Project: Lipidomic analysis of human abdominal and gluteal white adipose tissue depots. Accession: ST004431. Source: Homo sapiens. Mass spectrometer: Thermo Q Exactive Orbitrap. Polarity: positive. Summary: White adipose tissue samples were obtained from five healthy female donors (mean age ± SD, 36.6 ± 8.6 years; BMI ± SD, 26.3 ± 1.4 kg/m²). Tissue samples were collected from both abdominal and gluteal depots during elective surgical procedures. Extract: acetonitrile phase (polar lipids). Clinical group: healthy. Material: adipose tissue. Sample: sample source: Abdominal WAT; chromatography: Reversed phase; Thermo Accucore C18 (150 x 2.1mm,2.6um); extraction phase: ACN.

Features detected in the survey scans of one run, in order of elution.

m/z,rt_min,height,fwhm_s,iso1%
289.2743,3.28,3.6e5,24,21
412.3065,3.28,3.0e5,11,-
375.3227,3.28,2.7e5,214,-
311.2564,3.28,2.2e5,38,-
384.3112,3.28,1.6e5,13,-
306.3006,3.28,1.6e5,35,-
334.3318,3.28,1.1e5,35,-
385.1791,3.28,1.0e5,75,-
356.3895,3.28,8.3e4,88,-
477.3595,3.28,7.4e4,11,-
425.1356,3.28,7.4e4,123,-
689.4939,3.28,7.2e4,67,69
409.2933,3.28,6.4e4,11,-
409.3727,3.28,6.2e4,30,-
469.3621,3.28,6.2e4,32,-
391.8302,3.28,5.8e4,101,-
513.8901,3.28,5.6e4,27,-
493.1236,3.28,4.7e4,77,-
269.1753,3.28,4.5e4,19,-
640.8958,3.33,1.1e5,61,-
667.4805,3.33,8.7e4,48,-
659.2884,3.33,6.6e4,40,-
474.3805,3.33,5.0e4,120,-
261.1121,3.33,4.7e4,16,-
314.1474,3.33,4.6e4,38,-
504.8601,3.33,4.5e4,51,-
430.3899,3.37,3.4e5,16,-
516.3913,3.37,1.7e5,19,-
316.2851,3.37,7.9e4,27,-
454.2930,3.42,5.2e5,13,-
804.6050,3.42,1.7e5,27,-
376.2699,3.42,1.1e5,29,-
295.2123,3.42,7.9e4,64,-
837.5059,3.46,4.6e5,8,-
760.5798,3.46,4.4e5,13,-
695.4269,3.46,3.1e5,11,-
996.6027,3.46,2.3e5,19,-
255.2321,3.46,1.8e5,19,-
836.5062,3.50,4.7e5,13,-
443.3356,3.50,3.4e5,13,-
756.4884,3.50,3.0e5,19,-
465.3629,3.50,2.4e5,290,-
466.4113,3.50,2.3e5,13,-
356.9103,3.50,1.9e5,432,-
514.3762,3.50,1.7e5,32,-
270.2430,3.50,1.1e5,22,-
421.3530,3.55,2.9e5,16,-
392.2658,3.55,2.7e5,328,-
422.3850,3.55,2.4e5,14,-
284.8706,3.55,1.8e5,464,-
285.3352,3.55,1.2e5,161,-
320.3164,3.55,1.1e5,29,-
476.3077,3.55,9.3e4,35,-
682.3646,3.59,5.1e5,40,37
637.3064,3.59,3.7e5,43,-
659.5153,3.59,7.8e4,56,-
453.3264,3.59,7.2e4,75,-
644.4961,3.59,6.6e4,128,-
492.3645,3.59,6.4e4,56,-
303.2900,3.59,5.6e4,30,-
337.2355,3.64,4.4e5,8,-
360.3115,3.64,3.6e5,11,-
286.2746,3.64,2.7e5,11,-
306.8525,3.64,1.9e5,344,-
332.2801,3.64,1.8e5,8,-
408.2310,3.64,1.5e5,371,-
304.8961,3.64,7.2e4,104,-
390.3227,3.64,6.4e4,11,-
341.2331,3.64,5.3e4,70,-
686.4975,3.64,4.8e4,35,-
554.4194,3.64,4.5e4,30,-
278.8940,3.68,1.5e5,242,-
499.3065,3.68,1.5e5,128,37
362.7598,3.68,7.5e4,73,-
498.8423,3.68,4.9e4,19,-
728.4510,3.73,2.2e5,11,-
526.3159,3.73,1.6e5,11,-
378.3586,3.73,1.3e5,22,-
351.3308,3.73,1.2e5,22,-
262.8886,3.73,1.0e5,173,-
428.3389,3.73,1.0e5,11,-
461.8302,3.73,7.2e4,96,-
558.4017,3.73,6.7e4,13,-
666.4361,3.77,1.4e5,11,-
536.3898,3.77,5.3e4,27,-
358.1514,3.77,4.7e4,22,-
506.3622,3.82,2.4e5,11,-
696.4370,3.82,1.9e5,11,-
311.2953,3.82,5.2e4,57,-
580.4170,3.82,4.7e4,16,-
545.4621,3.82,4.4e4,22,-
482.3622,3.86,4.5e5,13,28
390.3130,3.86,1.7e5,11,-
356.3534,3.86,7.3e4,88,-
547.3178,3.91,4.1e5,11,-
510.3567,3.91,2.1e5,13,-
499.0801,3.91,5.0e4,40,-
418.3175,3.95,3.4e5,11,-
446.3491,3.95,9.4e4,21,-
346.8809,3.95,7.3e4,264,-
391.8302,3.95,6.8e4,128,-
477.0978,3.95,6.7e4,107,-
482.8564,3.95,5.9e4,110,-
325.2727,3.95,4.7e4,27,-
464.3160,4.00,1.5e5,8,-
467.4584,4.00,1.3e5,11,-
338.3426,4.00,9.4e4,117,-
353.3426,4.00,8.9e4,40,-
362.2905,4.04,5.1e4,73,-
537.2734,4.09,4.0e5,8,-
256.2642,4.09,2.8e5,13,-
286.2299,4.09,2.4e5,13,-
755.5332,4.09,2.3e5,13,75
650.4412,4.09,2.2e5,19,36
369.3849,4.09,2.0e5,13,-
400.1825,4.09,1.3e5,131,-
457.3513,4.09,1.2e5,16,-
435.3706,4.09,1.1e5,24,-
483.8435,4.09,5.7e4,75,-
711.5071,4.13,3.5e5,13,73
259.1699,4.13,2.9e5,13,-
298.3476,4.13,2.6e5,67,-
733.5204,4.13,2.6e5,11,90
765.3747,4.13,2.0e5,11,42
334.8765,4.13,5.6e4,83,-
689.4943,4.18,3.8e5,13,73
391.3428,4.18,2.8e5,19,-
428.3749,4.18,2.6e5,11,-
322.2726,4.18,1.9e5,11,-
415.2126,4.18,4.4e4,35,-
374.5796,4.18,4.2e4,29,-
518.3706,4.22,1.8e5,19,-
772.4768,4.22,1.8e5,13,-
440.3154,4.22,1.4e5,11,-
546.4017,4.22,1.3e5,16,-
336.1295,4.22,5.2e4,40,-
667.4810,4.26,4.0e5,13,74
581.4013,4.26,5.5e4,11,-
645.4679,4.31,4.5e5,22,64
326.3062,4.31,3.1e5,13,-
424.8980,4.31,2.1e5,485,-
374.3640,4.31,1.3e5,11,-
270.3162,4.31,1.1e5,168,-
385.3796,4.31,1.1e5,19,-
317.1158,4.31,6.2e4,83,-
427.6002,4.31,5.9e4,40,-
623.4545,4.36,4.6e5,22,72
376.3198,4.36,4.3e5,11,-
371.1023,4.36,4.1e5,11,-
354.3376,4.36,3.4e5,11,-
336.3269,4.36,2.0e5,11,-
393.2992,4.36,6.9e4,13,-
578.0803,4.36,5.2e4,24,-
537.2735,4.40,4.8e5,16,-
427.3906,4.40,1.4e5,14,-
802.5235,4.44,3.4e5,11,-
332.2804,4.44,4.6e4,19,-
521.3834,4.44,4.5e4,13,-
342.3009,4.49,6.3e4,67,-
385.1548,4.49,5.5e4,48,-
557.4150,4.54,5.0e5,24,64
282.2799,4.54,1.5e5,29,-
308.2804,4.54,5.4e4,83,-
420.2972,4.54,5.2e4,45,-
535.4021,4.58,4.4e5,43,55
546.3547,4.58,3.5e5,11,-
434.3205,4.58,2.0e5,11,-
400.3797,4.58,1.3e5,21,-
408.2867,4.58,1.1e5,360,-
314.3061,4.58,8.1e4,19,-
509.8763,4.58,5.7e4,73,-
498.8435,4.58,5.0e4,38,-
393.2693,4.58,4.7e4,32,-
513.3891,4.62,4.2e5,32,57
270.2799,4.62,2.9e5,13,-
390.3220,4.62,1.4e5,16,-
558.4021,4.62,6.0e4,32,-
358.1516,4.62,4.5e4,32,-
364.3430,4.67,3.7e5,13,22
491.3758,4.67,3.1e5,37,53
347.3165,4.67,2.5e5,13,-
384.3118,4.67,1.4e5,11,-
393.2909,4.67,1.4e5,16,-
268.2125,4.67,7.2e4,99,-
1008.7432,4.67,5.2e4,16,-
612.5578,4.67,4.8e4,32,-
363.2936,4.71,3.1e5,107,23
259.1698,4.71,2.2e5,13,-
1146.6987,4.71,2.2e5,13,-
412.4161,4.71,1.1e5,16,-
964.7161,4.71,6.0e4,13,-
277.2170,4.71,5.8e4,72,-
398.3272,4.71,5.5e4,13,-
753.4222,4.71,4.7e4,19,-
469.3628,4.76,2.2e5,27,47
408.3098,4.76,1.7e5,67,-
581.4008,4.76,7.9e4,11,-
920.6899,4.76,7.8e4,40,-
368.2206,4.76,7.5e4,104,-
298.2464,4.76,4.4e4,29,-
607.0965,4.80,2.7e5,11,69
303.2901,4.80,2.1e5,13,-
446.3490,4.80,6.5e4,24,-
513.4191,4.80,6.5e4,78,-
518.4066,4.80,5.7e4,37,-
573.8507,4.80,5.1e4,19,-
592.4208,4.84,2.3e5,16,126
447.3488,4.84,1.2e5,67,-
876.6631,4.84,1.2e5,37,-
325.2722,4.84,1.1e5,32,-
385.2356,4.84,8.4e4,104,-
427.6000,4.84,8.0e4,21,-
322.1863,4.84,6.5e4,126,-
449.3041,4.89,4.5e5,8,-
577.7460,4.89,3.1e5,11,85
409.3116,4.89,1.7e5,11,-
857.6019,4.89,1.6e5,11,-
832.6373,4.89,1.4e5,40,42
307.8576,4.89,8.6e4,339,-
375.8450,4.89,6.4e4,88,-
306.2433,4.89,5.4e4,80,-
443.8331,4.89,5.2e4,29,-
563.0705,4.93,3.4e5,11,103
495.4900,4.93,2.3e5,11,-
835.5878,4.93,1.9e5,16,83
510.4380,4.93,7.6e4,13,-
488.3597,4.93,5.2e4,69,-
548.3952,4.98,3.3e5,13,71
813.5756,4.98,2.6e5,13,80
788.6112,4.98,1.6e5,34,-
363.2528,4.98,1.3e5,61,-
356.2796,4.98,7.6e4,64,-
259.1332,4.98,5.5e4,48,-
830.5545,5.02,4.2e5,11,54
791.5620,5.02,4.1e5,16,79
533.7197,5.02,3.2e5,16,91
399.3591,5.02,1.1e5,13,-
340.3946,5.07,4.8e5,56,23
519.0443,5.07,3.4e5,19,70
744.5853,5.07,1.3e5,42,-
373.3227,5.07,8.1e4,24,-
337.2170,5.07,6.8e4,43,-
493.1236,5.07,6.7e4,96,-
466.4119,5.07,6.7e4,77,-
304.1551,5.07,5.5e4,18,-
532.4019,5.11,1.9e5,24,-
431.3849,5.11,1.5e5,42,-
447.2234,5.11,1.5e5,26,-
504.7029,5.11,1.4e5,42,-
515.2110,5.11,8.4e4,18,-
277.2170,5.11,6.7e4,11,-
263.2376,5.11,6.5e4,107,-
372.0669,5.11,6.5e4,123,-
328.0824,5.11,5.9e4,56,-
499.1855,5.11,5.4e4,13,-
379.2359,5.15,3.1e5,24,-
458.4216,5.15,3.0e5,11,-
700.5586,5.15,1.6e5,18,-
422.3852,5.15,1.1e5,24,-
464.2141,5.15,7.4e4,11,-
427.6001,5.20,9.2e4,183,-
376.2706,5.20,6.1e4,19,-
521.3835,5.20,5.4e4,21,-
656.5317,5.24,1.4e5,19,-
510.3934,5.24,1.2e5,24,-
678.4727,5.24,1.2e5,19,-
492.8856,5.24,1.1e5,347,-
260.1579,5.24,5.4e4,21,-
444.4423,5.29,1.5e5,24,-
317.3057,5.29,1.1e5,64,-
505.3551,5.29,7.8e4,107,-
395.3893,5.29,7.7e4,21,-
565.4059,5.33,4.5e5,21,-
612.5055,5.33,1.9e5,16,-
374.0640,5.33,5.7e4,117,-
550.9222,5.37,1.0e5,53,-
651.8674,5.37,5.7e4,16,-
784.5815,5.37,5.4e4,21,-
568.4792,5.42,1.9e5,19,-
483.3454,5.46,3.4e5,13,-
481.8748,5.46,2.5e5,29,66
504.3894,5.46,2.1e5,61,-
334.8763,5.46,6.9e4,19,-
378.9015,5.46,5.8e4,27,-
410.2764,5.46,5.7e4,19,-
641.8391,5.46,5.6e4,19,-
443.8331,5.46,5.5e4,24,-
401.3422,5.51,4.6e5,8,-
423.3290,5.51,3.5e5,16,-
524.4534,5.51,2.2e5,16,-
566.4101,5.51,2.0e5,16,-
448.2928,5.51,1.1e5,245,-
1168.8530,5.51,8.5e4,21,-
674.4137,5.51,5.5e4,50,-
1124.8272,5.55,1.1e5,58,62
461.8303,5.55,6.7e4,21,-
803.5451,5.59,4.6e5,32,51
454.2937,5.59,3.3e5,90,30
1080.8004,5.59,1.4e5,53,72
389.5892,5.59,1.2e5,296,-
436.3119,5.59,6.0e4,27,-
503.8882,5.64,2.6e5,48,-
480.4273,5.64,2.1e5,19,-
450.3590,5.64,2.1e5,74,-
261.1493,5.64,1.1e5,32,-
413.2961,5.64,9.8e4,43,-
773.4842,5.64,9.5e4,149,-
270.2151,5.64,5.8e4,200,-
357.1479,5.68,4.9e5,19,-
816.5749,5.68,4.4e5,21,47
812.5434,5.68,4.1e5,13,-
266.1734,5.68,3.8e5,13,-
371.1636,5.68,3.6e5,64,-
840.6577,5.68,3.5e5,13,58
992.7477,5.68,2.5e5,45,66
343.1323,5.68,2.2e5,13,-
640.8962,5.68,2.1e5,325,-
1036.7743,5.68,2.0e5,37,58
481.2562,5.68,1.7e5,13,-
352.2467,5.68,1.6e5,371,-
385.1791,5.68,1.6e5,21,-
439.1516,5.68,1.5e5,19,-
474.3802,5.68,1.3e5,90,-
310.3112,5.68,1.1e5,35,-
507.3675,5.68,1.1e5,21,-
518.4066,5.68,1.0e5,56,-
490.8710,5.68,7.7e4,21,-
743.5038,5.68,7.4e4,37,-
490.3757,5.68,6.7e4,21,-
469.3942,5.68,6.7e4,82,-
257.1906,5.68,6.6e4,24,-
446.8891,5.68,6.3e4,16,-
453.3990,5.68,6.0e4,40,-
850.7869,5.68,5.8e4,19,-
554.4799,5.73,4.2e5,16,43
830.5551,5.73,4.1e5,11,-
845.6137,5.73,2.7e5,13,-
814.5604,5.73,2.4e5,32,51
425.1355,5.73,2.0e5,13,-
659.2888,5.73,1.3e5,19,-
688.4994,5.73,1.3e5,16,-
369.8888,5.73,1.0e5,330,-
493.1235,5.73,8.9e4,258,-
294.2412,5.73,7.5e4,19,-
375.8450,5.73,6.6e4,240,-
373.9008,5.73,6.6e4,85,-
301.2938,5.73,6.4e4,27,-
948.7211,5.77,2.5e5,50,61
436.4005,5.77,2.5e5,16,-
767.3896,5.77,2.3e5,66,44
402.3588,5.82,4.4e5,11,-
259.1911,5.82,3.6e5,13,-
527.5160,5.82,3.4e5,11,-
640.3948,5.82,2.6e5,347,-
783.5764,5.82,2.1e5,19,-
371.1021,5.82,1.3e5,74,-
479.1797,5.82,9.0e4,53,-
300.2177,5.82,7.4e4,360,-
270.3162,5.82,6.5e4,40,-
306.2434,5.82,6.4e4,248,-
311.2575,5.82,6.1e4,235,-
477.3160,5.86,4.6e5,8,-
904.6952,5.86,3.3e5,48,48
412.3068,5.86,3.1e5,16,41
823.6053,5.86,2.7e5,13,-
521.3801,5.86,2.2e5,13,-
389.2550,5.86,1.5e5,301,-
317.8863,5.86,1.2e5,365,-
448.3370,5.86,1.2e5,13,-
519.3604,5.86,1.1e5,45,-
560.8736,5.86,7.0e4,208,-
507.1394,5.86,6.8e4,344,-
461.3646,5.91,3.5e5,53,55
829.6184,5.91,2.5e5,21,51
824.6628,5.91,1.6e5,24,52
427.2659,5.91,1.3e5,250,-
561.3652,5.91,1.1e5,186,-
375.3477,5.91,1.1e5,64,-
852.6934,5.91,6.1e4,11,-
480.1758,5.91,6.0e4,27,-
356.3895,5.91,5.1e4,24,-
860.6689,5.95,3.7e5,50,51
298.3111,5.95,2.3e5,11,-
392.3743,5.95,1.3e5,45,-
397.3198,5.99,1.9e5,11,-
427.2831,5.99,7.4e4,29,-
816.6422,6.04,3.6e5,50,44
478.1794,6.04,2.6e5,53,-
419.3321,6.04,7.9e4,16,-
461.8305,6.04,7.1e4,202,-
491.3758,6.04,6.5e4,29,-
336.3269,6.08,1.8e5,19,-
772.6165,6.13,4.2e5,48,42
641.3980,6.13,9.6e4,266,-
553.8965,6.13,8.9e4,13,-
672.5056,6.13,8.1e4,11,-
317.1158,6.13,5.5e4,24,-
283.2273,6.13,4.4e4,16,-
290.8673,6.17,1.4e5,349,-
538.1463,6.17,9.0e4,29,-
